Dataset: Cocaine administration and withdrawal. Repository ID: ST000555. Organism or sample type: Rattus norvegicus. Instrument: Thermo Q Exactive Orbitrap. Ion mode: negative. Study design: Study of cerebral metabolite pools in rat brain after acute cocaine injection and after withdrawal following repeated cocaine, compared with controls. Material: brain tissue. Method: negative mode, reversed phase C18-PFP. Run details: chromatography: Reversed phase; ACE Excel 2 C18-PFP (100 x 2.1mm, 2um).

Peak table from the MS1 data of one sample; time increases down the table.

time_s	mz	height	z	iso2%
353	431.3	9.3e3	-	-
353	868.3	8.6e3	-	-
353	354.8	8.5e3	-	-
353	605.9	7.8e3	-	-
353	721.5	6.1e3	-	-
353	776.8	5.8e3	-	-
353	891.3	3.5e4	1	-
353	369.4	2.1e4	-	-
353	883.0	2.0e4	-	-
353	942.8	1.7e4	-	-
353	633.7	1.6e4	-	-
353	558.7	1.4e4	-	-
353	881.9	1.3e4	-	-
353	962.3	1.3e4	-	-
353	978.5	1.3e4	-	-
353	676.9	1.1e4	-	-
353	826.5	1.1e4	-	-
353	653.4	1.1e4	-	-
353	969.3	1.1e4	-	-
353	682.6	1.1e4	-	-
353	691.9	1.0e4	-	-
353	845.4	8.8e3	-	-
353	982.9	8.4e3	-	-
353	669.0	8.0e3	-	-
353	563.8	8.0e3	-	-
353	539.5	7.3e3	-	-
353	813.7	6.9e3	-	-
353	590.4	6.7e3	-	-
354	582.1	2.6e4	1	-
354	409.4	2.5e4	-	-
354	433.4	2.2e4	-	-
354	972.5	2.1e4	1	-
354	820.6	1.2e4	-	-
354	824.5	1.1e4	-	-
354	667.0	7.9e3	-	-
354	866.5	7.5e3	-	-
354	383.4	7.2e3	-	-
354	733.5	7.1e3	-	-
354	457.4	6.6e3	-	-
354	566.5	6.4e3	-	-
354	662.7	1.7e4	-	-
354	879.3	1.6e4	-	-
354	993.9	1.4e4	-	-
354	382.3	1.4e4	-	-
354	972.1	1.3e4	-	-
354	948.7	1.0e4	-	-
354	955.9	9.5e3	-	-
354	797.3	9.0e3	1	-
354	714.6	8.8e3	-	-
354	852.6	8.6e3	-	-
354	250.2	7.9e3	-	-
354	665.6	7.8e3	-	-
354	267.2	7.6e3	-	-
354	907.8	6.8e3	-	-
354	986.4	6.7e3	-	-
354	408.6	6.3e3	-	-
354	243.2	6.2e3	-	-
354	687.4	5.6e3	-	-
355	872.5	1.6e4	-	-
355	788.5	1.5e4	-	-
355	936.0	1.5e4	-	-
355	946.5	1.2e4	-	-
355	920.2	1.2e4	-	-
355	824.9	1.1e4	1	-
355	934.2	8.9e3	-	-
355	704.7	6.4e3	-	-
355	337.4	2.9e4	1	-
355	914.3	2.2e4	-	-
355	742.6	1.6e4	1	-
355	996.7	1.2e4	-	-
355	569.4	1.1e4	-	-
355	241.3	1.0e4	-	-
355	993.0	9.3e3	-	-
355	822.3	8.1e3	-	-
355	935.6	8.0e3	-	-
355	667.7	7.8e3	-	-
355	828.1	6.0e3	-	-
356	556.2	2.8e4	1	-
356	570.1	1.9e4	1	-
356	336.5	7.1e3	-	-
356	984.1	6.6e3	-	-
356	515.5	5.5e3	-	-
356	658.9	2.1e4	-	-
356	848.8	1.8e4	-	-
356	397.2	1.5e4	-	-
356	956.2	1.3e4	-	-
356	923.2	1.1e4	-	-
356	541.7	1.1e4	-	-
356	744.9	8.0e3	-	-
356	741.7	7.7e3	-	-
356	821.3	7.3e3	-	-
356	844.3	7.0e3	-	-
356	626.4	7.0e3	-	-
356	724.4	6.1e3	-	-
357	898.0	2.6e4	-	-
357	967.8	1.9e4	-	-
357	995.9	1.6e4	-	-
357	931.3	1.6e4	-	-
357	846.2	1.1e4	-	-
357	763.6	9.5e3	-	-
357	774.7	9.2e3	-	-
357	512.3	7.3e3	-	-
357	402.7	6.0e3	-	-
357	975.9	2.2e4	-	-
357	830.5	1.5e4	-	-
357	970.1	1.1e4	-	-
357	229.0	1.0e4	-	-
357	851.9	1.0e4	-	-
357	709.5	9.2e3	-	-
357	413.3	8.6e3	-	-
357	710.5	8.3e3	-	-
357	748.6	6.1e3	-	-
357	980.7	2.8e4	-	-
357	914.6	1.8e4	-	-
357	129.0	1.6e4	-	-
357	966.8	1.6e4	-	-
357	909.2	1.3e4	1	-
357	430.5	1.2e4	-	-
357	884.2	1.1e4	-	-
357	986.9	1.1e4	-	-
357	998.1	9.6e3	-	-
357	823.6	9.2e3	-	-
357	841.7	8.1e3	-	-
357	389.2	8.0e3	-	-
357	868.5	8.0e3	-	-
357	985.8	8.0e3	-	-
357	501.2	7.6e3	-	-
357	219.2	7.0e3	-	-
357	374.9	6.8e3	-	-
357	758.0	6.3e3	-	-
357	782.5	5.8e3	-	-
358	871.2	1.5e4	-	-
358	826.3	1.5e4	-	-
358	423.0	1.5e4	-	-
358	143.1	1.3e4	-	-
358	951.4	1.1e4	-	-
358	942.6	1.0e4	-	-
358	982.5	9.7e3	-	-
358	630.8	9.2e3	-	-
358	870.3	8.6e3	-	-
358	426.2	7.9e3	-	-
358	441.1	7.9e3	-	-
358	839.5	6.9e3	-	-
358	477.5	6.5e3	-	-
358	419.5	2.1e4	-	-
358	299.3	2.0e4	-	-
358	886.2	1.6e4	-	-
358	382.8	1.3e4	-	-
358	405.4	1.2e4	-	-
358	664.8	1.1e4	-	-
358	538.5	1.1e4	-	-
358	910.6	8.4e3	-	-
358	425.3	7.9e3	-	-
358	441.3	6.8e3	-	-
358	488.5	6.3e3	-	-
358	295.3	5.8e3	-	-
358	976.2	3.5e4	1	-
358	428.7	3.3e4	-	-
358	384.8	2.8e4	-	-
358	309.3	2.3e4	-	-
358	881.2	1.1e4	-	-
358	803.7	1.0e4	-	-
358	744.6	7.6e3	-	-
358	437.5	5.6e3	-	-
359	836.2	2.5e4	-	-
359	428.1	1.7e4	-	-
359	386.1	1.4e4	-	-
359	960.7	1.2e4	-	-
359	427.1	9.6e3	-	-
359	603.5	9.0e3	-	-
359	681.6	8.4e3	-	-
359	228.5	5.9e3	-	-
359	429.4	3.4e4	-	-
359	355.3	3.3e4	-	-
359	849.4	2.8e4	-	-
359	356.5	1.6e4	1	-
359	452.2	1.6e4	-	-
359	774.5	1.0e4	-	-
359	731.9	9.5e3	-	-
359	817.3	9.3e3	-	-
359	907.3	8.0e3	-	-
359	425.6	7.7e3	-	-
359	822.6	7.5e3	-	-
359	439.2	6.6e3	-	-
359	556.4	6.5e3	-	-
359	585.2	6.4e3	-	-
360	665.9	2.8e4	1	-
360	829.5	2.0e4	-	-
360	595.4	2.0e4	-	-
360	566.1	1.8e4	1	-
360	790.5	1.8e4	1	-
360	898.5	1.6e4	1	-
360	795.1	1.4e4	-	-
360	435.4	1.3e4	-	-
360	693.1	1.3e4	1	-
360	452.5	1.2e4	-	-
360	798.1	1.1e4	-	-
360	871.6	1.1e4	-	-
360	793.6	9.7e3	-	-
360	523.5	8.9e3	-	-
360	696.5	8.5e3	-	-
360	310.3	8.3e3	-	-
360	819.4	8.1e3	-	-
360	868.0	7.5e3	-	-
360	183.0	7.5e3	-	-
360	641.3	7.0e3	-	-
360	767.9	6.3e3	-	-
360	387.1	6.2e3	-	-
360	197.1	6.1e3	-	-
360	364.6	5.8e3	-	-
360	929.8	2.0e4	-	-
360	981.4	1.9e4	-	-
360	603.9	1.5e4	1	-
360	384.5	1.5e4	-	-
360	371.1	1.4e4	-	-
360	448.6	1.3e4	-	-
360	762.7	1.1e4	-	-
360	937.5	1.1e4	-	-
360	727.5	1.1e4	-	-
360	835.2	1.1e4	-	-
360	955.2	1.0e4	-	-
360	159.0	1.0e4	-	-
360	713.7	8.7e3	-	-
360	841.4	8.4e3	-	-
360	231.2	6.8e3	-	-
360	619.3	5.7e3	-	-
361	987.4	1.4e4	-	-
361	921.2	1.3e4	-	-
361	823.1	7.6e3	-	-
361	784.8	6.7e3	-	-
361	991.1	6.0e3	-	-
361	382.4	6.0e3	-	-
361	679.4	5.7e3	-	-
361	465.5	5.5e3	-	-
361	799.8	1.9e4	-	-
361	851.3	1.6e4	-	-
361	872.9	1.6e4	-	-
361	900.4	1.4e4	-	-
361	993.6	1.4e4	-	-
361	385.1	1.3e4	-	-
361	899.2	1.3e4	-	-
361	813.6	9.5e3	-	-
361	809.0	8.3e3	-	-
361	840.4	7.6e3	-	-
361	712.3	7.1e3	-	-
361	685.8	6.3e3	-	-
362	897.0	3.3e4	-	-
362	740.6	2.5e4	1	-
362	905.4	2.4e4	-	-
362	950.7	2.1e4	-	-
362	847.6	1.6e4	-	-
362	798.9	1.6e4	-	-
362	729.6	1.5e4	-	-
362	394.6	1.4e4	-	-
362	884.3	1.3e4	-	-
362	694.7	1.1e4	-	-
362	657.7	1.1e4	-	-
362	793.0	1.1e4	-	-
362	821.2	1.0e4	-	-
362	731.6	1.0e4	1	-
362	941.2	9.8e3	-	-
362	856.0	8.7e3	-	-
362	607.6	8.1e3	-	-
362	563.6	8.0e3	-	-
362	606.7	6.4e3	-	-
362	869.2	6.0e3	-	-
362	903.2	3.1e4	-	-
362	915.5	2.5e4	-	-
362	773.2	1.5e4	-	-
362	800.4	1.1e4	-	-
362	776.6	9.0e3	1	-
362	652.7	9.0e3	-	-
362	451.4	8.2e3	-	-
362	696.8	8.0e3	-	-
362	894.2	6.7e3	-	-
363	979.8	3.5e4	1	-
363	325.3	2.4e4	-	-
363	969.7	1.3e4	-	-
363	955.7	1.2e4	1	-
363	773.7	1.1e4	-	-
363	824.9	1.0e4	-	-
363	250.4	9.2e3	-	-
363	309.5	8.1e3	-	-
363	701.6	6.6e3	-	-
363	608.7	6.5e3	-	-
363	402.2	5.7e3	-	-
363	913.2	2.3e4	-	-
363	944.0	2.2e4	-	-
363	807.5	1.9e4	-	-
363	781.8	1.9e4	-	-
363	507.6	1.4e4	1	-
363	824.4	1.4e4	-	-
363	816.2	1.3e4	-	-
363	952.5	1.2e4	-	-
363	923.5	1.2e4	-	-
363	851.6	1.2e4	-	-
363	990.7	1.0e4	-	-
363	948.2	9.9e3	-	-
363	995.5	9.6e3	-	-
363	976.6	9.2e3	-	-
363	857.8	7.9e3	-	-
363	934.9	7.8e3	-	-
363	803.2	7.6e3	-	-
363	239.2	5.9e3	-	-
363	479.4	5.6e3	-	-
364	329.3	3.7e4	-	-
364	343.3	1.5e4	-	-
364	676.7	1.3e4	-	-
364	940.5	9.6e3	-	-
364	684.9	7.8e3	-	-
364	619.8	6.4e3	-	-
364	251.1	6.0e3	-	-
364	476.5	5.6e3	-	-
364	959.9	2.6e4	-	-
364	797.8	2.6e4	-	-
364	929.5	1.5e4	-	-
364	996.3	1.4e4	-	-
364	982.6	1.3e4	-	-
364	911.2	1.2e4	-	-
364	434.6	7.4e3	-	-
364	625.1	6.4e3	-	-
364	431.4	6.3e3	-	-
364	627.4	6.2e3	-	-
364	249.2	5.8e3	-	-
364	716.6	2.9e4	-	-
364	404.4	1.4e4	-	-
364	791.6	1.3e4	-	-
364	883.7	1.3e4	-	-
364	808.6	1.2e4	-	-
364	907.4	1.1e4	1	-
364	854.5	9.1e3	-	-
364	858.5	8.5e3	-	-
364	683.1	8.0e3	-	-
364	745.7	6.9e3	-	-
364	638.7	6.2e3	-	-
364	697.7	5.6e3	-	-
365	879.5	1.2e4	-	-
365	846.2	1.2e4	-	-
365	880.8	1.2e4	-	-
365	827.9	1.0e4	-	-
365	957.5	1.0e4	-	-
365	341.1	8.9e3	-	-
365	868.6	5.5e3	-	-
365	945.5	2.0e4	-	-
365	978.5	1.7e4	-	-
365	871.4	1.1e4	-	-
365	973.0	1.0e4	-	-
365	954.8	9.5e3	-	-
365	267.3	9.3e3	-	-
365	406.5	8.4e3	-	-
365	802.3	8.4e3	-	-
366	873.0	2.2e4	-	-
366	798.1	2.1e4	1	-
366	942.0	2.0e4	-	-
366	527.4	1.9e4	1	22
366	393.6	1.3e4	-	-
366	728.8	1.2e4	-	-
366	992.8	1.1e4	-	-
366	952.1	1.0e4	-	-
366	845.0	7.1e3	-	-
366	752.5	6.6e3	-	-
366	697.4	6.2e3	-	-
366	770.9	6.1e3	-	-
366	557.7	5.6e3	-	-
366	536.6	3.9e4	-	-
366	896.5	3.1e4	-	-
366	979.7	1.8e4	-	-
366	995.0	1.4e4	-	-
366	918.2	1.3e4	-	-
366	917.3	1.2e4	-	-
366	797.4	1.0e4	-	-
366	730.6	1.0e4	-	-
366	838.6	9.8e3	-	-
366	774.6	9.7e3	-	-
366	814.4	8.8e3	-	-
366	656.8	8.6e3	-	-
366	813.5	7.5e3	-	-
366	362.5	7.5e3	-	-
366	298.4	6.0e3	-	-
366	755.7	5.7e3	-	-
367	896.7	2.9e4	-	-
367	944.2	2.1e4	-	-
367	351.4	1.5e4	-	-
367	297.3	1.2e4	-	-
367	910.0	9.7e3	-	-
367	816.7	6.0e3	-	-
367	687.6	3.0e4	-	-
367	414.9	1.9e4	-	-
367	793.6	1.6e4	1	26
367	892.3	1.5e4	-	-
367	989.7	1.5e4	-	-
367	805.2	1.2e4	-	-
367	987.8	9.4e3	-	-
367	985.2	8.6e3	-	-
367	293.2	8.2e3	-	-
367	950.0	8.1e3	-	-
367	963.8	7.9e3	-	-
367	788.3	6.5e3	-	-
367	613.3	5.8e3	-	-
368	967.4	1.3e4	-	-
